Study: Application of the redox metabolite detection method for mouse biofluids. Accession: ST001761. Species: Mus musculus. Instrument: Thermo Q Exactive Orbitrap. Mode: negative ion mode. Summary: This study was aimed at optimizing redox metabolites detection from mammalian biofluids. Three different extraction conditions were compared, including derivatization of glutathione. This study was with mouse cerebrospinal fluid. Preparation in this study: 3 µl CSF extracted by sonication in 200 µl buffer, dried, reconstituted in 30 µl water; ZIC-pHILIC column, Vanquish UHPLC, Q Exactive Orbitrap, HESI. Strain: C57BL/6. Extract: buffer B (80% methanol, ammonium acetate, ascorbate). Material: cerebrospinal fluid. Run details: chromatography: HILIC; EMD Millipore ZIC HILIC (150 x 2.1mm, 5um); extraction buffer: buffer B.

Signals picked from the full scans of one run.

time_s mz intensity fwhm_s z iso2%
471 179.056 3.9e4 116 - -
471 74.962 3.2e4 14 - -
471 126.020 2.8e4 24 - -
471 257.239 2.2e4 6 - -
471 244.930 2.0e4 6 - -
471 241.001 1.9e4 3 - -
471 283.256 1.8e4 5 - -
471 366.865 1.8e4 7 - -
472 238.936 6.4e4 11 - -
472 296.963 4.0e4 9 - -
472 308.906 4.0e4 8 - -
472 279.069 1.0e5 3 - -
472 248.046 7.9e4 5 - -
472 323.079 7.0e4 12 - -
472 173.082 5.4e4 12 - -
472 136.863 4.4e4 11 - -
472 128.983 3.6e4 15 - -
472 468.922 2.2e4 7 - -
472 386.973 2.0e4 8 - -
472 297.244 1.9e4 11 - -
472 262.153 1.9e4 5 - -
474 252.944 7.4e4 10 - -
474 214.956 6.7e4 8 - -
474 199.805 6.2e4 18 - -
474 216.954 5.5e4 11 - -
474 410.964 5.3e4 7 - -
474 321.044 4.4e4 10 - -
474 503.010 3.0e4 7 - -
474 168.013 2.8e4 14 - -
474 246.927 2.3e4 3 - -
474 327.057 2.2e4 8 - -
474 233.191 2.1e4 6 - -
474 227.129 2.0e4 4 - -
474 487.032 1.8e4 7 - -
475 486.110 2.6e4 7 - -
475 103.004 8.0e4 24 - -
475 408.967 6.3e4 15 - -
475 358.994 3.6e4 6 - -
475 329.013 3.3e4 9 - -
475 236.174 2.2e4 6 - -
475 353.201 2.1e4 4 - -
475 346.988 1.8e4 7 - -
475 240.003 1.7e4 11 - -
477 350.073 8.3e4 26 - -
477 211.001 7.0e4 15 - -
477 295.025 6.2e4 17 - -
477 270.252 4.0e4 4 - -
477 318.048 2.3e4 3 - -
477 266.151 1.9e4 4 - -
478 279.068 1.1e5 10 - -
478 134.988 1.2e5 6 - -
478 509.027 1.0e5 22 - -
478 295.054 1.0e5 9 - -
478 353.005 8.9e4 23 - -
478 587.094 8.4e4 12 - -
478 279.074 7.7e4 15 - -
478 87.020 7.2e4 20 - -
478 227.071 5.8e4 4 - -
478 190.987 4.8e4 9 - -
478 315.028 4.4e4 4 - -
478 235.121 4.0e4 4 - -
478 566.986 3.4e4 9 - -
478 357.031 3.4e4 9 - -
478 423.077 2.7e4 4 - -
478 458.057 2.7e4 4 - -
478 309.064 2.6e4 4 - -
478 383.027 2.5e4 4 - -
478 367.361 2.2e4 4 - -
480 603.071 9.7e4 16 - -
480 452.072 9.5e4 15 - -
480 301.035 6.8e4 12 - -
480 467.043 6.1e4 15 - -
480 617.076 5.8e4 12 - -
480 431.050 3.3e4 13 - -
480 279.179 3.1e4 3 - -
480 675.035 2.4e4 4 - -
481 459.054 8.9e4 18 - -
481 101.005 4.7e4 12 - -
481 279.028 4.5e4 10 - -
481 352.012 4.4e4 4 - -
481 344.991 3.7e4 6 - -
481 525.001 3.1e4 13 - -
481 277.144 3.0e4 3 - -
483 314.027 1.1e5 13 - -
483 260.041 3.9e4 4 - -
483 366.982 3.3e4 7 - -
483 278.929 3.0e4 9 - -
483 487.033 2.6e4 4 - -
483 669.045 2.6e4 10 - -
483 453.045 2.4e4 6 - -
483 639.059 2.3e4 7 - -
484 306.986 3.2e4 7 - -
484 295.013 1.1e5 9 - -
484 162.839 7.2e4 19 - -
484 437.073 5.9e4 12 - -
484 309.014 5.0e4 14 - -
484 224.083 4.5e4 14 - -
484 287.039 4.0e4 15 - -
484 471.043 3.6e4 4 - -
484 305.213 3.5e4 6 - -
484 225.186 3.5e4 4 - -
484 261.026 3.0e4 4 - -
486 248.046 5.5e4 4 - -
486 195.811 1.2e5 13 - -
486 397.023 6.9e4 18 - -
486 84.009 4.7e4 6 - -
486 179.989 4.0e4 59 - -
486 453.074 3.8e4 6 - -
486 241.145 3.4e4 7 - -
486 280.237 3.4e4 4 - -
486 625.064 2.4e4 16 - -
487 96.977 1.1e5 27 - -
487 335.043 8.1e4 13 - -
487 161.026 7.9e4 25 - -
487 194.997 7.8e4 25 - -
487 315.020 7.1e4 14 - -
487 199.805 7.1e4 7 - -
487 127.004 7.0e4 24 - -
487 119.050 5.3e4 32 - -
487 278.073 5.2e4 6 - -
487 667.048 4.3e4 21 - -
487 366.983 4.0e4 4 - -
487 334.047 3.9e4 4 - -
487 661.031 3.1e4 7 - -
487 568.984 3.1e4 3 - -
487 269.213 2.9e4 6 - -
487 446.055 2.7e4 6 - -
487 223.134 2.7e4 4 - -
487 430.076 2.6e4 9 - -
489 349.039 5.0e4 10 - -
489 187.098 5.2e4 23 - -
489 511.024 5.1e4 6 - -
489 152.035 4.3e4 77 - -
489 93.019 4.1e4 6 - -
489 233.191 3.5e4 3 - -
489 245.043 3.1e4 9 - -
489 309.174 3.0e4 4 - -
489 346.118 2.9e4 12 - -
489 262.153 2.4e4 4 - -
489 383.027 2.3e4 7 - -
489 460.057 1.9e4 4 - -
489 396.027 1.8e4 4 - -
490 249.150 6.0e4 85 - -
490 154.015 5.8e4 45 - -
490 200.174 5.3e4 84 - -
490 228.205 5.0e4 44 - -
490 135.011 4.6e4 9 - -
490 392.003 3.2e4 4 - -
490 234.158 3.1e4 4 - -
490 305.213 2.8e4 17 - -
490 296.963 2.7e4 8 - -
490 257.240 1.9e4 6 - -
490 249.171 1.8e4 9 - -
492 280.207 2.2e4 8 - -
492 185.155 7.8e4 134 - -
492 145.124 4.2e4 56 - -
492 340.204 4.2e4 4 - -
492 107.050 3.8e4 93 - -
492 83.014 3.8e4 26 - -
492 198.005 3.5e4 5 - -
492 103.004 2.8e4 8 - -
492 74.962 2.6e4 9 - -
492 281.051 2.3e4 8 - -
492 350.997 2.2e4 5 - -
492 266.152 1.8e4 5 - -
492 305.050 1.8e4 9 - -
493 86.000 1.2e5 6 - -
493 107.036 9.7e4 6 - -
493 134.865 9.6e4 15 - -
493 248.046 8.8e4 3 - -
493 136.863 6.2e4 8 - -
493 169.014 5.7e4 6 - -
493 298.943 4.7e4 3 - -
493 126.020 4.0e4 5 - -
493 185.118 3.6e4 87 - -
493 306.985 3.2e4 5 - -
493 319.047 2.7e4 6 - -
493 167.038 2.7e4 18 - -
493 96.009 2.6e4 114 - -
493 216.968 2.5e4 9 - -
493 163.908 2.3e4 9 - -
493 309.064 2.2e4 6 - -
493 233.191 2.1e4 11 - -
493 261.025 1.9e4 5 - -
493 358.042 1.8e4 3 - -
495 214.971 9.9e4 12 - -
495 334.992 7.6e4 18 - -
495 92.025 2.8e4 17 - -
495 372.990 2.6e4 6 - -
495 151.051 2.6e4 17 - -
495 324.099 2.5e4 7 - -
495 277.145 1.9e4 21 - -
495 166.015 1.9e4 11 - -
496 137.941 6.2e4 51 - -
496 134.047 4.4e4 8 - -
496 331.029 3.9e4 9 - -
496 137.025 3.6e4 9 - -
496 157.037 3.0e4 9 - -
496 221.182 2.6e4 6 - -
498 315.031 8.5e4 9 1 -
498 197.005 1.1e5 15 - -
498 325.095 9.7e4 9 - -
498 316.981 5.4e4 17 - -
498 169.087 3.9e4 18 - -
498 337.013 3.9e4 9 - -
498 324.058 3.8e4 6 - -
498 254.963 3.0e4 8 - -
498 116.080 2.9e4 48 - -
498 219.012 2.6e4 12 - -
498 242.221 2.6e4 26 - -
498 247.046 2.4e4 12 - -
498 133.066 2.2e4 27 - -
498 315.057 2.2e4 9 - -
498 278.950 2.1e4 6 - -
498 227.129 2.1e4 14 - -
498 318.047 2.1e4 11 - -
498 329.063 2.0e4 9 - -
498 272.929 1.9e4 3 - -
498 320.935 1.8e4 8 - -
499 96.977 1.1e5 6 - -
499 154.999 5.6e4 6 - -
499 180.926 3.4e4 15 - -
499 125.900 3.3e4 11 - -
499 308.995 3.0e4 8 - -
499 386.973 2.9e4 7 - -
499 333.996 2.1e4 12 - -
499 251.165 1.8e4 17 - -
501 232.046 1.9e4 8 - -
501 153.019 7.3e4 17 - -
501 217.048 5.7e4 15 - -
501 174.041 5.3e4 26 - -
501 135.045 4.5e4 151 - -
501 220.147 3.6e4 9 - -
501 184.968 2.7e4 17 - -
501 169.098 2.2e4 23 - -
501 212.075 2.1e4 12 - -
501 210.932 2.1e4 6 - -
501 125.097 2.0e4 21 - -
501 165.997 1.9e4 9 - -
502 302.969 3.3e4 12 - -
502 162.960 7.2e4 27 - -
502 122.968 6.6e4 27 - -
502 262.976 6.6e4 14 - -
502 208.935 5.5e4 23 - -
502 203.054 3.9e4 8 - -
502 226.997 3.5e4 9 - -
502 116.035 3.0e4 27 - -
502 134.047 2.8e4 6 - -
502 286.912 2.5e4 5 - -
502 123.056 2.5e4 44 - -
502 185.013 2.5e4 11 - -
502 230.980 2.4e4 15 - -
502 276.044 2.3e4 21 - -
502 220.936 2.2e4 21 - -
502 246.898 2.0e4 15 - -
502 296.952 2.0e4 11 - -
502 130.087 1.9e4 18 - -
502 270.252 1.8e4 6 - -
504 198.954 4.3e4 39 - -
504 166.041 3.1e4 45 - -
504 86.025 1.9e4 12 - -
505 188.939 7.9e4 29 - -
505 156.943 6.5e4 29 - -
505 180.958 2.9e4 15 - -
505 194.082 2.6e4 18 - -
505 298.914 2.2e4 12 - -
505 159.103 2.2e4 15 - -
505 123.009 1.9e4 14 - -
505 213.150 1.9e4 11 - -
505 83.025 1.9e4 9 - -
505 124.988 1.7e4 11 - -
507 294.904 2.1e4 19 - -
507 249.042 1.1e5 3 - -
507 228.932 9.3e4 17 - -
507 140.978 6.5e4 26 - -
507 206.950 5.8e4 27 - -
507 222.915 4.9e4 18 - -
507 232.925 4.1e4 6 - -
507 204.913 3.6e4 20 - -
507 173.082 3.2e4 66 - -
507 125.900 3.1e4 8 - -
507 262.907 2.9e4 6 - -
507 244.906 2.7e4 7 - -
507 140.966 2.2e4 17 - -
507 112.999 2.0e4 18 - -
507 112.040 1.9e4 8 - -
508 258.921 3.4e4 22 - -
508 290.088 2.6e4 11 - -
508 223.077 1.9e4 11 - -
508 246.930 1.8e4 11 - -
510 224.083 3.8e4 8 - -
510 134.047 3.3e4 8 - -
510 241.145 2.9e4 20 - -
510 173.958 2.0e4 17 - -
510 137.105 2.0e4 11 - -
512 201.052 1.1e5 17 - -
512 140.035 2.3e4 17 - -
512 152.044 1.7e4 8 - -
513 221.182 2.7e4 12 - -
513 108.046 2.4e4 8 - -
513 419.067 1.9e4 11 - -
513 139.015 1.8e4 14 - -
515 278.057 9.1e4 6 1 45
515 315.094 9.0e4 8 - -
515 187.061 8.8e4 35 - -
515 135.025 5.6e4 9 - -
515 215.020 4.8e4 15 - -
515 142.999 4.3e4 8 - -
515 125.900 4.2e4 5 - -
515 275.054 3.8e4 15 - -
515 141.031 2.8e4 23 - -
515 194.940 2.7e4 17 - -
515 114.936 2.4e4 14 - -
515 375.115 2.4e4 12 - -
515 163.113 2.3e4 29 - -
515 198.005 2.1e4 15 - -
515 328.925 2.0e4 41 - -
515 127.897 1.9e4 17 - -
516 343.031 4.2e4 17 - -
516 153.020 1.1e5 17 - -
516 227.072 4.2e4 42 - -
516 330.081 3.5e4 14 - -
516 174.013 3.5e4 39 - -
516 99.045 3.4e4 98 - -
516 116.072 1.8e4 8 - -
518 228.999 8.3e4 15 - -
518 83.014 4.1e4 8 - -
518 225.186 2.2e4 5 - -
518 86.025 2.1e4 9 - -
518 277.051 1.9e4 9 - -
518 261.025 1.7e4 36 - -
519 127.040 2.8e4 56 - -
519 245.997 2.2e4 4 - -
521 96.977 9.7e4 5 - -
521 142.998 3.9e4 6 - -
521 291.036 3.7e4 18 - -
521 249.043 3.7e4 7 - -
521 149.010 3.2e4 122 - -
521 182.964 2.9e4 38 - -
521 350.073 2.9e4 17 - -
521 440.152 2.7e4 6 - -
521 136.974 2.5e4 6 - -
521 131.071 2.4e4 24 - -
521 229.035 2.2e4 4 - -
521 97.030 2.2e4 33 - -
521 174.956 2.0e4 33 - -
521 298.943 1.9e4 10 - -
521 337.206 1.8e4 14 - -
521 152.989 1.7e4 12 - -
522 242.052 1.2e5 19 - -
522 185.009 1.2e5 20 - -
522 154.999 4.2e4 32 - -
522 157.014 2.8e4 30 - -
522 107.036 2.2e4 15 - -
522 170.997 1.9e4 15 - -
522 223.134 1.9e4 5 - -
522 200.020 1.8e4 11 - -
523 439.149 7.7e4 14 - -
524 303.125 1.0e5 14 - -
524 185.021 9.5e4 15 - -
524 112.986 9.0e4 41 - -
524 273.073 6.0e4 12 - -
524 207.003 4.9e4 14 - -
524 326.188 4.6e4 33 - -
524 83.014 4.4e4 12 - -
524 309.174 3.2e4 23 - -
524 298.047 3.1e4 29 - -
524 93.019 2.8e4 9 - -
524 94.978 2.0e4 14 - -
524 166.066 1.9e4 24 - -
524 151.051 1.8e4 12 - -
524 196.011 1.8e4 20 - -
525 99.009 1.0e5 8 - -
525 141.017 8.4e4 35 - -
525 141.092 4.4e4 89 - -
525 219.071 2.5e4 14 - -
525 213.143 2.5e4 54 - -
525 105.056 2.4e4 42 - -
525 133.066 2.2e4 9 - -
525 211.134 2.2e4 11 - -
525 159.103 2.1e4 11 - -
525 201.038 1.8e4 9 - -
525 360.124 1.7e4 6 - -
527 137.035 3.3e4 14 - -
527 134.047 3.2e4 26 - -
527 266.151 2.6e4 33 - -
527 74.025 2.5e4 20 - -
527 169.098 2.3e4 23 - -
527 112.999 2.2e4 24 - -
527 131.046 1.8e4 6 - -
527 190.036 1.8e4 9 - -
528 278.057 9.6e4 5 - -
528 162.070 4.4e4 14 - -
528 176.044 3.9e4 15 - -
528 170.046 2.7e4 20 - -
528 167.038 2.3e4 11 - -
528 165.997 2.1e4 9 - -
528 164.035 1.9e4 15 - -
528 102.028 1.9e4 6 - -
528 177.041 1.9e4 15 - -
